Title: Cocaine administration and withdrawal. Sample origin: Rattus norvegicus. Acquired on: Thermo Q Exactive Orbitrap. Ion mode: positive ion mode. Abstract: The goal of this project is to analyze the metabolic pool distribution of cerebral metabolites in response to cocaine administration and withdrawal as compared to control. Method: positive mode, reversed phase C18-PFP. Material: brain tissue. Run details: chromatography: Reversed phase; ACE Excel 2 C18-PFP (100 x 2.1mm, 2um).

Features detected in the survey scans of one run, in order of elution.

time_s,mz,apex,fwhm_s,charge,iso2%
107,250.1,1.3e5,2,1,-
107,220.1,7.8e4,2,-,-
107,201.1,6.5e4,3,-,-
107,228.2,4.7e4,2,-,-
107,184.1,4.4e4,2,-,-
107,200.2,3.4e4,7,-,-
107,455.1,3.1e4,3,-,-
108,243.0,3.8e4,2,-,-
108,458.0,7.1e4,3,1,-
108,610.2,4.9e4,2,1,-
109,222.1,3.4e4,5,-,-
109,333.1,3.8e4,2,-,-
110,506.0,5.2e4,3,-,-
110,384.9,9.1e4,2,1,-
110,186.1,7.8e4,19,-,-
110,257.1,7.7e4,2,-,-
110,185.2,6.7e4,7,-,-
110,204.1,5.2e4,2,-,-
110,279.1,4.5e4,2,-,-
110,187.1,3.8e4,18,-,-
111,507.5,7.7e4,2,-,-
111,218.2,5.6e4,2,-,-
111,452.2,5.5e4,3,1,-
111,586.7,5.2e4,2,1,14
112,234.0,8.7e4,2,1,-
112,287.0,3.5e4,2,-,-
112,172.3,1.3e5,2,-,-
112,346.0,9.7e4,2,-,-
112,151.2,8.0e4,2,-,-
112,128.3,6.8e4,2,-,-
112,345.1,5.9e4,2,-,-
112,144.2,5.3e4,2,-,-
112,171.1,4.8e4,20,-,-
112,243.3,8.5e4,2,-,-
113,423.4,3.3e4,2,-,-
113,283.0,3.2e4,2,1,-
113,333.8,3.2e4,2,-,-
113,353.1,3.1e4,4,-,-
113,713.9,5.7e4,2,-,-
113,265.0,3.7e4,2,-,-
113,279.0,3.7e4,3,-,-
113,411.9,3.6e4,2,-,-
113,296.9,3.5e4,3,-,-
113,363.7,3.3e4,2,-,-
113,227.1,3.1e4,3,-,-
114,225.1,1.3e5,2,-,-
114,441.7,1.1e5,2,1,15
114,416.0,4.3e4,2,-,-
114,246.2,3.6e4,2,-,-
114,277.1,6.5e4,2,-,-
114,525.7,6.2e4,2,-,-
114,441.1,3.3e4,3,-,-
114,221.1,4.9e4,3,-,-
114,682.0,3.9e4,3,1,-
114,131.2,3.4e4,20,-,-
115,95.7,9.8e4,3,-,-
115,550.6,5.2e4,2,-,-
115,251.2,3.7e4,3,-,-
115,216.2,3.0e4,6,-,-
115,203.1,6.3e4,2,-,-
116,455.5,1.3e5,3,-,-
116,436.1,6.0e4,2,1,14
116,404.1,5.9e4,3,1,-
116,160.1,4.5e4,3,-,-
116,478.9,7.8e4,2,1,-
116,364.7,4.0e4,3,-,-
116,606.7,3.9e4,2,-,-
116,638.0,3.4e4,2,1,-
116,607.8,3.2e4,2,-,-
116,490.1,3.0e4,3,1,-
117,429.3,9.5e4,3,-,-
117,418.1,9.0e4,2,1,-
117,551.0,1.3e5,2,1,-
117,257.1,1.3e5,2,-,-
117,352.1,1.1e5,6,-,-
117,384.7,7.5e4,2,-,-
117,224.1,3.4e4,9,-,-
117,389.1,3.1e4,2,-,-
118,402.6,7.1e4,2,-,-
118,504.0,4.7e4,2,1,-
118,501.0,4.3e4,2,-,-
118,227.1,4.0e4,3,-,-
118,542.3,3.3e4,2,1,-
118,343.1,1.2e5,2,1,-
118,223.1,8.1e4,2,-,-
118,514.5,3.5e4,2,1,-
118,787.9,3.4e4,3,-,-
119,195.2,1.1e5,6,-,-
119,212.1,9.3e4,3,-,-
119,189.1,8.2e4,2,-,-
119,536.8,8.0e4,3,1,13
119,382.2,5.4e4,2,1,-
119,217.1,4.2e4,7,-,-
119,226.1,4.0e4,2,-,-
119,298.1,4.6e4,2,-,-
119,681.9,3.5e4,2,-,-
119,219.2,3.1e4,2,-,-
119,176.1,3.4e4,2,-,-
119,234.1,3.2e4,4,-,-
119,246.2,3.0e4,2,-,-
